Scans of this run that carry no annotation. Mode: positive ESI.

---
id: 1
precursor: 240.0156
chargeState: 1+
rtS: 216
mzs: [68.9711, 223.1710, 97.1260, 83.1040, 108.9620, 95.1100, 196.9601, 213.1580, 84.8860, 171.1520, 121.1110, 156.9070, 113.0971, 181.0130]
intensities: [100, 97, 93, 88, 70, 69, 67, 66, 65, 65, 63, 60, 57, 53]

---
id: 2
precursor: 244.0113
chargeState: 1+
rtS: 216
mzs: [83.0860, 54.9801, 159.9371, 73.0390, 215.9970, 112.0230, 84.8911, 225.9960, 129.9710, 157.9341, 102.9960, 116.8770, 170.0140, 131.8910]
intensities: [100, 93, 39, 28, 23, 15, 15, 8, 7, 6, 6, 6, 6, 5]

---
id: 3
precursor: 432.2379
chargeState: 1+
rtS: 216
mzs: [119.0331, 135.0140, 129.0300, 414.0760, 89.0291, 91.0890, 361.9330, 146.8720, 110.9850, 68.9750, 98.9040, 133.0671, 74.9520]
intensities: [100, 42, 13, 12, 12, 8, 7, 6, 6, 5, 5, 5, 5]

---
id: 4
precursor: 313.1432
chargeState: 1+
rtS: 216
mzs: [139.0741, 91.0130, 203.1160, 121.0561, 226.1021, 149.0040, 54.9740, 81.0100, 92.0191, 150.0330, 225.0150, 150.9700, 227.0380, 56.9600]
intensities: [100, 84, 83, 70, 68, 67, 67, 58, 53, 39, 36, 35, 33, 32]

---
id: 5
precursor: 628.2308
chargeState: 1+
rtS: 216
mzs: [223.1090, 220.9870, 225.0260, 298.9301, 301.0561, 297.1151, 227.0670, 241.1421, 73.0900, 239.0530, 296.1570, 355.0551, 150.1880, 226.1411]
intensities: [100, 62, 59, 57, 56, 52, 47, 46, 39, 33, 29, 28, 28, 25]

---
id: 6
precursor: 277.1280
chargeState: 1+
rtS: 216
mzs: [235.1120, 157.0310, 57.0210, 159.0110, 133.0931, 109.1230, 183.0581, 161.1240, 221.0271, 96.9650, 121.1101, 165.0920, 149.1270, 217.1710]
intensities: [100, 62, 50, 36, 28, 27, 24, 23, 21, 16, 16, 15, 15, 14]

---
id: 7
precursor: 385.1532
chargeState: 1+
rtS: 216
mzs: [129.0791, 111.0930, 146.9610, 227.0211, 227.9780, 73.0110, 226.0381, 100.9970, 241.9921, 71.0180, 355.1341, 223.1150, 225.0621, 223.8761]
intensities: [100, 65, 45, 31, 27, 26, 26, 21, 21, 17, 16, 15, 15, 14]

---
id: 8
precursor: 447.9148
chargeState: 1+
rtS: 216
mzs: [99.0080, 320.8940, 209.0180, 148.9710, 360.9200, 362.0160, 360.0090, 210.8140, 167.0631, 318.7590, 149.9820, 358.9341, 99.9480, 431.0381]
intensities: [100, 57, 50, 44, 44, 44, 41, 28, 18, 16, 15, 14, 14, 13]

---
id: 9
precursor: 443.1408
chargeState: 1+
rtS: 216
mzs: [203.0891, 185.0980, 139.0930, 70.9361, 56.9930, 240.0440, 239.0811]
intensities: [100, 28, 12, 11, 7, 6, 5]

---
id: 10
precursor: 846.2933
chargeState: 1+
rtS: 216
mzs: [295.2330, 299.0050, 239.1590, 221.1350, 640.2861, 313.0430, 735.8251, 623.0151, 369.0070, 369.3920, 330.3420, 803.6710, 103.9521, 718.1100]
intensities: [100, 63, 53, 42, 41, 38, 35, 33, 30, 28, 27, 26, 24, 22]

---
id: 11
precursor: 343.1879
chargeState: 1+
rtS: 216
mzs: [220.0560, 104.9950, 162.9691, 91.0520, 73.0480, 325.2721, 202.1201, 327.0610, 99.0600, 243.2240, 114.9660, 100.9360, 69.0211, 93.0800]
intensities: [100, 81, 81, 73, 64, 29, 28, 22, 21, 16, 15, 13, 11, 11]

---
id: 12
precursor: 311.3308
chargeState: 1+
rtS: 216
mzs: [239.0421, 221.0730, 225.0530, 91.0631, 73.0560, 57.0571, 227.0531]
intensities: [100, 80, 32, 20, 16, 7, 5]

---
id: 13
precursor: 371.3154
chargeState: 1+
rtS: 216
mzs: [73.0271, 91.0240, 286.8440, 287.1680, 284.9641, 129.0480, 357.0611, 355.0530, 110.9920, 301.1721, 271.0120, 130.1240, 147.0970, 150.9040]
intensities: [100, 97, 77, 69, 57, 54, 53, 52, 38, 34, 33, 32, 27, 21]

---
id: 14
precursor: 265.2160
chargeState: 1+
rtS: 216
mzs: [177.1340, 96.9720, 247.2440, 57.0610, 127.1560, 209.0221, 159.0181, 149.0510, 69.0281, 246.8210, 146.9640, 137.0970, 176.7810, 123.0970]
intensities: [100, 59, 55, 51, 50, 49, 48, 48, 46, 44, 42, 37, 37, 34]

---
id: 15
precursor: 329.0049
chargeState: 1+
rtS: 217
mzs: [91.0000, 149.0040, 99.0380, 241.1100, 267.2160, 223.2470, 277.2320, 226.8591, 56.9880, 312.1711, 196.9551, 165.1570, 249.0580, 221.0710]
intensities: [100, 50, 38, 17, 14, 12, 11, 8, 7, 7, 5, 5, 5, 4]

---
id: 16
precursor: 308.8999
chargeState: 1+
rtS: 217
mzs: [58.9271, 122.9130, 56.9790, 117.0041, 291.2290, 212.9791, 207.2060, 109.0450]
intensities: [100, 38, 10, 9, 8, 8, 5, 5]

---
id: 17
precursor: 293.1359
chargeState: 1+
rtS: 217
mzs: [100.9831, 149.0211, 123.0621, 58.9850, 275.1630, 56.8940, 81.0810, 97.1270, 237.0770, 235.1170, 82.9231, 109.1270, 68.9811, 193.0230]
intensities: [100, 19, 19, 14, 10, 8, 8, 6, 6, 6, 6, 5, 5, 5]

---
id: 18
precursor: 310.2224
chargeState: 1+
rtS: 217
mzs: [101.1030, 58.9310, 293.1911, 56.9420, 122.9670, 60.0061, 128.1420, 97.0650, 124.0310, 265.2300, 250.2840, 57.8880, 117.0301, 239.1840]
intensities: [100, 68, 16, 16, 13, 13, 12, 10, 10, 8, 7, 6, 6, 6]

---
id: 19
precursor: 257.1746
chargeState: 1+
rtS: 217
mzs: [108.0600, 56.9501, 136.0770, 142.1341, 121.8971, 71.0591, 54.9170, 183.1971, 159.0521, 147.0731, 83.0760, 88.9780, 108.9870, 95.0640]
intensities: [100, 44, 34, 28, 26, 23, 22, 20, 19, 18, 17, 16, 14, 14]

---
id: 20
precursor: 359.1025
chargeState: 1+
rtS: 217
mzs: [99.0291, 100.0210, 270.1040, 54.9130, 238.1040, 91.0510, 226.1261, 341.0070, 325.0001]
intensities: [100, 42, 21, 10, 7, 7, 6, 5, 4]

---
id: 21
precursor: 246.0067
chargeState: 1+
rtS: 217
mzs: [115.0300, 68.9790, 161.8311, 110.8720, 217.9761, 96.9530, 83.0130, 109.1290, 123.0920, 112.0800, 147.0490, 73.0530, 203.9300, 141.9680]
intensities: [100, 32, 24, 18, 17, 12, 11, 10, 10, 10, 10, 7, 7, 6]

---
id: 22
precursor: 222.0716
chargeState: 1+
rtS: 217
mzs: [222.0750, 91.0081, 72.9781, 92.0290, 204.0730, 74.0750, 95.0490, 87.0580, 75.0701, 96.1250, 93.0401]
intensities: [100, 87, 74, 60, 56, 49, 7, 7, 6, 6, 5]

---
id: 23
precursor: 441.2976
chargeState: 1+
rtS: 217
mzs: [98.9900, 352.0181, 181.0951, 146.0090]
intensities: [100, 30, 7, 5]

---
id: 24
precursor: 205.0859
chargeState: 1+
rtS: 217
mzs: [100.1170, 150.1190, 135.0660, 159.9660, 148.8460, 187.9490, 177.9430, 167.9841, 87.9351, 132.1290, 123.9520, 173.9610, 58.0331, 104.8470]
intensities: [100, 88, 52, 44, 43, 43, 39, 38, 34, 31, 31, 30, 28, 26]

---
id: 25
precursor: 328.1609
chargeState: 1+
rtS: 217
mzs: [238.9470, 221.1060, 224.9570, 98.9180, 91.1021, 233.9541, 56.8980, 226.9480]
intensities: [100, 68, 22, 18, 6, 4, 4, 4]

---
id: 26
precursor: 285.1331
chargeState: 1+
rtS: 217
mzs: [268.9790, 98.9950, 57.0610, 159.8651, 63.0300, 267.0200, 161.0011, 71.0710, 271.0311, 142.0851, 143.8660, 170.0490, 125.0370, 142.9610]
intensities: [100, 82, 66, 55, 51, 48, 40, 34, 33, 32, 31, 28, 27, 26]

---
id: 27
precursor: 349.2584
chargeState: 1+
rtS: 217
mzs: [147.0730, 148.9591, 229.0030, 100.0611, 243.2381, 56.8920, 113.0931, 331.0930, 332.2550, 274.9580, 200.8950, 94.9311, 167.0540, 207.0831]
intensities: [100, 91, 43, 38, 37, 34, 28, 27, 24, 23, 22, 22, 21, 21]

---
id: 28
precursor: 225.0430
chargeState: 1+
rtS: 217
mzs: [54.9901, 83.0981, 73.0110, 209.0990, 123.1420, 121.0470, 109.0120, 81.0250, 69.0080, 149.1221, 97.1031, 106.9960, 56.9650]
intensities: [100, 54, 20, 14, 9, 7, 6, 6, 5, 5, 4, 4, 4]

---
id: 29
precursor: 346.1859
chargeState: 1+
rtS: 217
mzs: [108.0161, 317.9621, 100.9740, 328.1581, 222.0261, 198.9481, 286.1801, 87.0480, 149.1660, 290.1860, 100.0021, 209.2311, 203.8640, 222.9720]
intensities: [100, 65, 45, 34, 31, 29, 26, 25, 24, 22, 21, 21, 19, 19]

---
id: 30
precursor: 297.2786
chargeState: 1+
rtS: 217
mzs: [227.0121, 225.0950, 91.0260, 73.0150, 229.0081, 56.9630, 226.0730, 55.0140, 283.0400, 83.0641, 81.0350, 68.9720, 93.0741, 84.9801]
intensities: [100, 43, 31, 28, 24, 17, 16, 11, 10, 9, 8, 7, 6, 6]

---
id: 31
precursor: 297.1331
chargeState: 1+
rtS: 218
mzs: [228.0200, 226.0100, 90.9290, 72.9720, 73.9910, 57.0121, 227.1071, 95.0740, 98.9590, 284.0330, 282.0911, 69.0721, 263.0731, 229.9350]
intensities: [100, 51, 36, 29, 27, 26, 21, 18, 18, 17, 16, 15, 12, 10]

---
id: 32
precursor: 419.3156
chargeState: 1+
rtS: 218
mzs: [172.1830, 171.0920, 71.0081, 403.0000, 149.0510, 151.1221, 149.9791, 85.0180, 71.9470, 204.7751, 361.1760, 56.9880, 305.0460, 343.1630]
intensities: [100, 83, 22, 21, 20, 19, 17, 17, 16, 16, 15, 15, 14, 13]

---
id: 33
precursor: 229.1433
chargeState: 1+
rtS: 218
mzs: [109.1280, 100.0090, 54.9530, 202.1111, 108.0450, 212.2491, 183.9580, 94.9240, 156.0200, 187.9750, 81.0910, 155.0550, 56.9340, 195.0530]
intensities: [100, 82, 66, 62, 62, 52, 47, 45, 44, 42, 41, 38, 34, 30]

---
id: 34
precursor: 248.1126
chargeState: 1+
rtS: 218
mzs: [57.0061, 54.9021, 224.8840, 225.2271, 98.1021, 127.0751, 230.2890, 59.0871, 136.1550, 121.1121, 229.9040, 167.1771, 68.9390, 129.0241]
intensities: [100, 92, 82, 67, 62, 59, 59, 55, 49, 48, 43, 38, 38, 37]

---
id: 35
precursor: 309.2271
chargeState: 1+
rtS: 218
mzs: [238.9720, 221.0950, 225.0430, 73.0301, 90.9530, 56.9790, 227.0660]
intensities: [100, 88, 41, 19, 18, 6, 5]

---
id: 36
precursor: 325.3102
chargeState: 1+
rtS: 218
mzs: [56.9190, 70.9340, 83.0310, 69.0140, 97.0020, 211.0510, 81.0840, 269.2411, 111.0460, 154.9900, 123.1610, 95.0760, 146.8711, 91.0160]
intensities: [100, 62, 57, 54, 39, 33, 33, 29, 29, 28, 27, 27, 27, 26]

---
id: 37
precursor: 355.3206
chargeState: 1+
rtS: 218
mzs: [284.9720, 91.0790, 72.9911, 268.8711, 56.9190]
intensities: [100, 71, 68, 10, 5]

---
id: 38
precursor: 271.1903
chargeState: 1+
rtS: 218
mzs: [142.1070, 88.0060, 99.0781, 130.0850, 229.0680, 54.9670, 228.7550, 253.2050, 68.9940, 80.8770, 56.9170, 189.2170, 95.0460, 196.9450]
intensities: [100, 71, 44, 43, 42, 35, 34, 28, 21, 21, 20, 20, 20, 19]

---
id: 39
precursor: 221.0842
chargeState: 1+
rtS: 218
mzs: [148.9790, 73.0920, 91.0670, 93.0020, 208.9620, 74.9770, 177.0000, 121.1140, 205.0790, 73.9570, 123.1451, 109.0710]
intensities: [100, 22, 22, 14, 11, 9, 7, 7, 6, 5, 4, 4]

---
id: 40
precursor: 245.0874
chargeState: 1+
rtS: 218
mzs: [162.8940, 204.0330, 222.0000, 160.9461, 144.9711, 54.9091, 83.0831, 216.8180, 99.0320, 217.2120, 84.0491, 227.0171, 189.1680, 114.1170]
intensities: [100, 87, 83, 73, 71, 49, 41, 36, 35, 31, 29, 22, 17, 14]

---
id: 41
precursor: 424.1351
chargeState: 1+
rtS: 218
mzs: [99.0210, 56.9080, 351.9560, 255.0711, 54.9150, 100.9691]
intensities: [100, 11, 9, 5, 5, 4]

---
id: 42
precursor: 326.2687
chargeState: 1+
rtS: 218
mzs: [59.0300, 89.0901, 183.0771, 117.0820, 70.9840, 120.9520, 57.0631, 88.0060, 175.0370, 115.0841, 164.9910, 308.3430, 160.9221, 66.8881]
intensities: [100, 29, 28, 27, 26, 18, 18, 16, 12, 11, 10, 7, 7, 7]

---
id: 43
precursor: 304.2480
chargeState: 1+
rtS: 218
mzs: [68.9330, 99.0270, 112.9940, 215.1140, 72.8860, 54.9550, 199.2420, 56.9000, 71.0150, 286.2341, 81.0310, 99.9390, 177.1771, 72.0000]
intensities: [100, 33, 26, 14, 14, 13, 12, 10, 9, 9, 6, 5, 5, 5]

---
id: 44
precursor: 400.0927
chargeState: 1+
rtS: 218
mzs: [259.0150, 101.0250, 214.8960, 213.0410, 198.9200, 240.9981, 213.9880, 56.9990, 71.0700, 199.9450, 111.0451, 87.9450, 83.0350, 55.0440]
intensities: [100, 44, 38, 35, 34, 27, 26, 25, 24, 24, 22, 22, 21, 16]

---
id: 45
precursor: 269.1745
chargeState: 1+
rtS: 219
mzs: [99.1141, 54.9740, 56.9590, 81.0380]
intensities: [100, 30, 6, 4]

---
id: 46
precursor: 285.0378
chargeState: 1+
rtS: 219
mzs: [268.9171, 99.0300, 142.0361, 144.0840, 159.9010, 143.0570, 216.0890, 267.1310, 88.0350, 62.9601, 57.0010, 160.8720, 270.8900, 124.9960]
intensities: [100, 82, 77, 64, 64, 57, 41, 40, 37, 31, 30, 30, 24, 23]

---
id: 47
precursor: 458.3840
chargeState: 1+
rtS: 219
mzs: [127.1561, 387.1541, 185.1731, 109.1100, 203.0431, 199.1150, 131.0550, 134.9870, 322.2000, 362.3060, 82.8810, 368.7780, 328.0430, 149.0810]
intensities: [100, 55, 37, 37, 34, 29, 21, 18, 17, 17, 17, 16, 14, 13]

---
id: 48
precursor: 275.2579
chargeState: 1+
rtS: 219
mzs: [229.1980, 105.0011, 123.0171, 121.1311, 148.9620, 177.1700, 256.9590, 214.9840, 70.8790, 95.0510, 146.9630, 197.0761, 200.9961, 137.0710]
intensities: [100, 96, 89, 80, 74, 73, 70, 67, 53, 52, 52, 49, 44, 41]

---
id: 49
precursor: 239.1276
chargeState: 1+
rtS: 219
mzs: [223.1150, 56.9610, 82.9411, 54.9770, 69.0460, 105.0710, 81.0601, 196.9640, 157.0240, 70.9450, 109.0780, 72.9260, 121.0080, 212.9030]
intensities: [100, 67, 50, 45, 40, 40, 36, 35, 32, 29, 29, 28, 28, 25]

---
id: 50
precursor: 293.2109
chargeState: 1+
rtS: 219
mzs: [101.0691, 275.2650, 148.8960, 123.0550, 71.0970, 57.0080, 247.0800, 137.0430, 95.0531, 85.0610, 105.0670, 192.9831, 163.1420, 96.9710]
intensities: [100, 18, 13, 13, 12, 10, 9, 7, 7, 7, 7, 6, 5, 5]

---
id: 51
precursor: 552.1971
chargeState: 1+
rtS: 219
mzs: [239.0220, 241.0830, 221.0880, 224.9450, 223.0701, 297.0290, 240.0981, 227.0950, 301.1031, 167.0240, 149.0680, 295.0960, 371.2610, 222.1660]
intensities: [100, 80, 66, 53, 48, 35, 35, 34, 26, 26, 25, 23, 23, 22]

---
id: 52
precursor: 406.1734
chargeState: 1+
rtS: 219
mzs: [299.1121, 227.1161, 102.0260, 71.0390, 228.9850, 179.1421, 56.9820, 284.8630, 149.0910, 241.1191, 241.9991, 223.0631, 170.1700, 300.9720]
intensities: [100, 88, 67, 50, 50, 48, 37, 37, 36, 36, 34, 31, 31, 28]

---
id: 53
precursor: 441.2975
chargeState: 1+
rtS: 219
mzs: [99.0160, 100.0630, 352.9320, 353.2510, 59.0330, 117.1580, 242.0881, 123.1390, 169.0511, 355.0481, 186.1860, 347.2251, 389.2110, 309.7500]
intensities: [100, 40, 26, 25, 22, 20, 20, 9, 8, 8, 8, 8, 8, 7]

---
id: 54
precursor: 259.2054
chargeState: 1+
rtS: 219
mzs: [158.9921, 214.9830, 129.0140, 110.9980, 166.9541, 212.9620, 54.9571, 101.0330, 123.1410, 105.0720, 156.9890, 95.1261, 56.9600, 203.0581]
intensities: [100, 86, 71, 56, 55, 51, 50, 49, 49, 49, 42, 35, 32, 29]

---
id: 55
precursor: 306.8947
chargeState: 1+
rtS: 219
mzs: [121.0681, 213.0580, 90.9260, 149.1380, 191.1690, 56.9451, 251.1181, 289.1300, 158.9881, 58.9350, 115.1200, 95.0430, 98.9641, 108.9491]
intensities: [100, 41, 8, 8, 8, 7, 7, 7, 6, 6, 6, 5, 5, 5]

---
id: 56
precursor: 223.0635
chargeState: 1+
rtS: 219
mzs: [54.9651, 81.0360, 105.0181, 79.0421, 56.9490, 95.0650, 208.9570, 99.0820, 146.9910]
intensities: [100, 35, 29, 13, 7, 6, 5, 5, 5]

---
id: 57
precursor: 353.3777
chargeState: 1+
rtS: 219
mzs: [99.0721, 56.9740, 82.9560, 335.0710, 71.0740, 69.0131, 97.1131, 100.1300, 124.9760, 95.0550, 152.9310, 293.3411, 54.8950, 317.2860]
intensities: [100, 85, 66, 59, 39, 37, 37, 25, 21, 21, 20, 20, 18, 18]

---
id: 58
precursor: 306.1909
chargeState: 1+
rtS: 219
mzs: [99.0310, 288.3170, 88.0421, 73.0431, 69.0341, 164.9931, 188.9820, 113.0980, 264.8181, 162.0151, 71.0440, 150.1290, 57.0010, 173.0580]
intensities: [100, 14, 13, 12, 12, 12, 8, 7, 7, 7, 7, 7, 6, 5]

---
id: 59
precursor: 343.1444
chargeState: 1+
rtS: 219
mzs: [163.0550, 219.9630, 105.0850, 91.0260, 72.9980, 327.1090, 57.0860, 201.9750, 75.0240, 93.0251, 325.0591, 98.9340, 144.9560, 101.0160]
intensities: [100, 89, 79, 77, 66, 31, 27, 19, 17, 16, 16, 14, 13, 12]

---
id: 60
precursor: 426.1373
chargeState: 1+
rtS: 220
mzs: [228.9980, 270.8290, 210.1580, 101.0191, 289.1420, 271.2350, 268.2100, 354.0430, 326.1030, 59.0690, 331.6740, 348.9100, 110.9650, 57.0201]
intensities: [100, 45, 41, 31, 22, 19, 19, 12, 11, 11, 10, 10, 9, 8]

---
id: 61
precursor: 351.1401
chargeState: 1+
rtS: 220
mzs: [228.0530, 101.0160, 333.1250, 193.1540, 309.0451, 284.3231, 58.9320, 94.9361, 82.8790, 231.1280, 292.8571, 57.0030, 287.0490, 195.0820]
intensities: [100, 100, 25, 18, 18, 18, 17, 15, 14, 12, 11, 11, 11, 10]

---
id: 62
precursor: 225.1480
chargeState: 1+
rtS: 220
mzs: [54.8960, 105.0250, 80.9331, 79.0110, 146.9910, 57.0350, 69.0070, 95.0100]
intensities: [100, 33, 33, 11, 5, 5, 5, 4]

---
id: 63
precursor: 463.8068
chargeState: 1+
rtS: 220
mzs: [361.0600, 431.1250, 407.8650, 91.0530, 343.1320, 72.9650, 358.8720, 342.7590, 359.3711, 360.3040, 389.6640, 359.9041, 225.1020, 407.3130]
intensities: [100, 44, 30, 22, 19, 18, 17, 13, 13, 12, 12, 11, 10, 9]

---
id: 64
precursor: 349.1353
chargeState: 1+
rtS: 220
mzs: [147.1060, 228.9431, 56.9691, 148.9681, 331.1461, 120.9311, 99.0070, 58.9900, 204.8831, 112.8510, 139.1060, 177.9621, 270.9230, 251.0260]
intensities: [100, 41, 32, 22, 15, 15, 14, 9, 9, 8, 8, 8, 7, 7]

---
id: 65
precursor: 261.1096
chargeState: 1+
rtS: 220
mzs: [148.9091, 243.0810, 159.9590, 95.1211, 54.9630, 123.1081, 219.0270, 215.1190, 232.9050, 85.0980, 175.0590, 81.0681, 107.0001, 104.9940]
intensities: [100, 64, 52, 48, 45, 40, 39, 35, 34, 33, 32, 31, 29, 27]

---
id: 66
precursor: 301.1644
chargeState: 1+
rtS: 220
mzs: [283.0951, 242.2051, 215.9390, 241.8410, 113.0601, 173.1230, 260.0280, 126.0860, 273.0240, 54.9430, 255.1011, 56.9540, 231.0250, 210.9581]
intensities: [100, 85, 53, 50, 44, 39, 38, 37, 35, 35, 34, 34, 32, 30]

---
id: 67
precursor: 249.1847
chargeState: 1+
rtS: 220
mzs: [231.9261, 203.8700, 81.0610, 101.0440, 194.2301, 165.9580, 161.1230, 206.0470, 147.9771, 162.0640, 58.9641, 97.1150, 193.1040, 214.1320]
intensities: [100, 60, 57, 52, 40, 30, 30, 28, 26, 22, 20, 20, 20, 18]

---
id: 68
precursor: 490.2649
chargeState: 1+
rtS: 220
mzs: [99.0330, 420.0571, 472.0851, 241.1301, 374.1220, 91.1081, 409.9950, 388.3000, 436.1860, 319.2450, 444.8360, 412.8650, 305.2480, 206.0971]
intensities: [100, 34, 16, 16, 12, 12, 12, 11, 11, 9, 8, 8, 8, 8]

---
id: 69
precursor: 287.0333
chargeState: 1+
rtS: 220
mzs: [99.0040, 287.0320, 69.0820, 54.9460, 269.0540, 143.0081, 62.8910, 215.0810, 161.9120, 81.0311, 125.0630, 113.0490, 185.1440, 117.0320]
intensities: [100, 54, 38, 28, 20, 16, 15, 13, 12, 12, 12, 11, 11, 11]

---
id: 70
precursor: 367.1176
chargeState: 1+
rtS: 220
mzs: [101.1180, 58.9110, 87.0441, 244.9910, 143.0281, 287.3440, 339.9771, 253.1330, 118.9561, 159.1040]
intensities: [100, 17, 12, 7, 6, 6, 5, 4, 4, 4]

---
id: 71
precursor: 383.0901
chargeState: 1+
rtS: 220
mzs: [58.9050, 57.0520, 215.8711, 243.0281, 306.9240, 261.0240, 214.1611, 148.9561, 210.8591, 366.0140, 251.0440, 260.2350, 262.8620, 368.9631]
intensities: [100, 89, 70, 61, 47, 30, 29, 28, 27, 24, 23, 23, 22, 22]

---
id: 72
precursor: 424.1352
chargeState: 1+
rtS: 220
mzs: [99.0330, 154.9190, 416.0991, 58.9630, 379.2070, 99.9100, 168.9481, 365.3340, 277.1240, 239.1550, 288.2820, 71.9070, 203.1380, 91.0991]
intensities: [100, 30, 28, 26, 26, 25, 18, 17, 15, 15, 14, 12, 12, 12]

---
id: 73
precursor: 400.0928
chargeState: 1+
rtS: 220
mzs: [383.0930, 213.0691, 123.1130, 201.0011, 391.0121, 234.7770, 263.1980, 111.1440, 86.0410, 323.1641, 217.1570, 259.1750, 137.0320, 128.8860]
intensities: [100, 84, 83, 80, 75, 70, 69, 61, 60, 59, 54, 51, 50, 49]

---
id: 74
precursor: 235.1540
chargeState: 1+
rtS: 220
mzs: [217.0641, 173.1181, 155.0290, 111.1230, 44.9320, 54.9440, 199.1541, 82.9860, 146.9720, 101.1351, 129.0950, 93.0180, 56.9080, 215.9670]
intensities: [100, 99, 60, 52, 24, 18, 17, 13, 12, 10, 10, 8, 7, 5]

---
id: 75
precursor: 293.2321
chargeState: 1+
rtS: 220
mzs: [100.9970, 58.9590, 123.0410, 56.9660, 209.2230, 149.0581, 193.0740, 109.0970, 71.0700, 95.0070, 97.0620, 134.9290, 237.0070, 219.0531]
intensities: [100, 12, 12, 11, 11, 10, 6, 6, 6, 6, 5, 5, 5, 5]

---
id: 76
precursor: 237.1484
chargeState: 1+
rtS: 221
mzs: [220.0370, 95.0290, 58.9940, 111.0520, 219.1160, 136.9971, 149.1000, 109.1470, 107.0281, 191.1000, 179.1111, 135.1270, 141.0210, 56.9460]
intensities: [100, 86, 61, 60, 54, 45, 43, 43, 42, 41, 39, 35, 32, 30]

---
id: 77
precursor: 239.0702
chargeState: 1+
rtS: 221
mzs: [221.0690, 91.0640, 73.0180, 44.9660, 89.0110, 105.0521, 56.9751, 123.1220, 133.1511, 193.1310, 163.0720, 95.0320, 179.1210, 151.0511]
intensities: [100, 45, 35, 29, 20, 20, 18, 12, 11, 10, 9, 9, 8, 7]

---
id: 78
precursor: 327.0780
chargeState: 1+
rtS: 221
mzs: [239.0220, 221.0551, 225.0780, 98.9830, 251.8090, 176.0401, 70.9950, 154.0610, 81.0790, 153.1680, 238.1011]
intensities: [100, 72, 37, 26, 7, 5, 5, 4, 4, 4, 4]

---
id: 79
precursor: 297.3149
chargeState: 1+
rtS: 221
mzs: [227.0020, 225.0410, 54.9461, 73.0701, 91.0790, 226.0361, 56.9770, 228.9971, 81.0630, 68.9560, 85.0001, 83.0060, 93.0480, 283.1030]
intensities: [100, 42, 29, 26, 22, 16, 16, 14, 12, 12, 12, 11, 10, 10]

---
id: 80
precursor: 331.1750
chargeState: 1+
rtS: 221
mzs: [99.0860, 108.0740, 80.9910, 229.0030, 54.9630, 176.9891, 90.9360, 313.0760, 238.0700, 116.9681, 259.0700, 148.9691, 271.1971, 147.0971]
intensities: [100, 48, 9, 9, 8, 7, 7, 6, 5, 5, 5, 5, 5, 4]

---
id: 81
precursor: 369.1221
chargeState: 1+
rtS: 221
mzs: [286.0700, 129.0410, 111.0301, 91.0020, 72.9351, 356.0760, 101.0260, 146.9740, 129.9470, 112.0700, 301.9691, 148.9530, 284.8100, 167.0751]
intensities: [100, 100, 70, 68, 68, 56, 56, 44, 35, 34, 31, 31, 30, 27]

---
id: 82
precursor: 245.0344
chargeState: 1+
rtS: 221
mzs: [222.0460, 161.0020, 54.9301, 162.9510, 144.9980, 204.0380, 99.0420, 84.1021, 83.1200, 111.0390, 217.0990, 171.0591, 227.1370, 121.0500]
intensities: [100, 75, 67, 67, 62, 57, 54, 39, 28, 22, 21, 21, 20, 20]

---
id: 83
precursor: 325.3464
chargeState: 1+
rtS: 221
mzs: [56.9341, 85.0700, 307.1180, 70.9710, 69.0011, 97.0800, 282.0351, 261.0280, 109.0520, 83.0310, 250.9801, 161.1370, 122.9370, 54.9040]
intensities: [100, 57, 57, 45, 34, 28, 27, 21, 21, 21, 21, 21, 20, 20]

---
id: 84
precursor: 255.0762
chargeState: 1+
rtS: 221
mzs: [57.0430, 69.0180, 142.1591, 95.0560, 121.1470, 139.1530, 113.9860, 83.0930, 71.0690, 135.1240, 123.0500, 199.0090, 237.0600, 136.9910]
intensities: [100, 77, 51, 49, 46, 44, 42, 40, 38, 38, 35, 34, 33, 30]

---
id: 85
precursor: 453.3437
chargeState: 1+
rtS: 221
mzs: [453.3490, 325.2570, 210.0550, 417.4720, 213.0851, 435.1120, 261.2131, 211.2710, 326.1400, 381.9731, 222.7461, 167.1230, 294.7900, 239.2020]
intensities: [100, 11, 10, 10, 8, 8, 7, 6, 6, 6, 5, 5, 5, 5]

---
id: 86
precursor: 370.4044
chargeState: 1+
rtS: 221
mzs: [300.0450, 149.0901, 167.0320, 167.9440, 149.9970, 299.0090, 281.9030, 328.0340, 72.9630, 282.2650, 284.0810, 91.0321, 225.9760, 280.9340]
intensities: [100, 93, 76, 55, 46, 39, 21, 16, 8, 7, 7, 6, 5, 5]

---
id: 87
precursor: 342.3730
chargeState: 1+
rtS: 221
mzs: [99.1161, 57.0050, 70.8900, 100.0260, 90.9900, 72.9100, 326.0820, 54.9700, 84.9900, 134.9520, 294.1940, 81.0110, 167.1300, 156.8101]
intensities: [100, 39, 29, 27, 26, 20, 20, 20, 18, 14, 12, 10, 9, 9]

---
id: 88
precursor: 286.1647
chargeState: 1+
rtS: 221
mzs: [57.0070, 269.9120, 218.9720, 269.1740, 161.1500, 163.0360, 144.9610, 217.1230, 245.2840, 251.1590, 84.9371, 172.9800, 262.8150, 240.1920]
intensities: [100, 73, 69, 53, 45, 43, 40, 38, 29, 29, 28, 27, 25, 23]

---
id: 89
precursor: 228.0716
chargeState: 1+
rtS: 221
mzs: [55.0261, 83.0770, 84.1150, 56.0240, 56.9460, 95.1110, 200.0670, 59.9380, 88.0490, 72.9740, 108.9850, 81.1071, 186.0471, 68.9310]
intensities: [100, 40, 40, 35, 20, 19, 18, 17, 12, 12, 11, 10, 10, 7]

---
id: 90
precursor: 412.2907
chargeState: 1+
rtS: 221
mzs: [58.9500, 87.0891, 327.0540, 393.9030, 384.1250, 394.3970, 262.3140, 273.0240, 183.1470, 145.0471, 326.3331, 327.9350, 268.0351, 85.0461]
intensities: [100, 83, 55, 53, 46, 34, 33, 29, 26, 25, 25, 23, 23, 21]

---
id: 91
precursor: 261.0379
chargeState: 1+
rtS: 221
mzs: [219.0290, 149.0570, 243.1840, 54.9630, 201.2011, 159.9110, 56.9550, 155.0651, 205.1210, 95.0200, 120.9971, 176.9100, 233.2140, 173.1620]
intensities: [100, 83, 80, 61, 60, 50, 49, 37, 37, 34, 33, 33, 32, 31]

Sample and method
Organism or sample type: Homo sapiens
Acquired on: Orbitrap Eclipse
Material: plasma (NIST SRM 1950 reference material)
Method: MS/MS in quadrupole linear ion trap
Project: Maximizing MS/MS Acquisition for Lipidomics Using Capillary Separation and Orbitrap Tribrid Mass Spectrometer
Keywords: lipidomics, nanoLC, tribrid instrument
Repository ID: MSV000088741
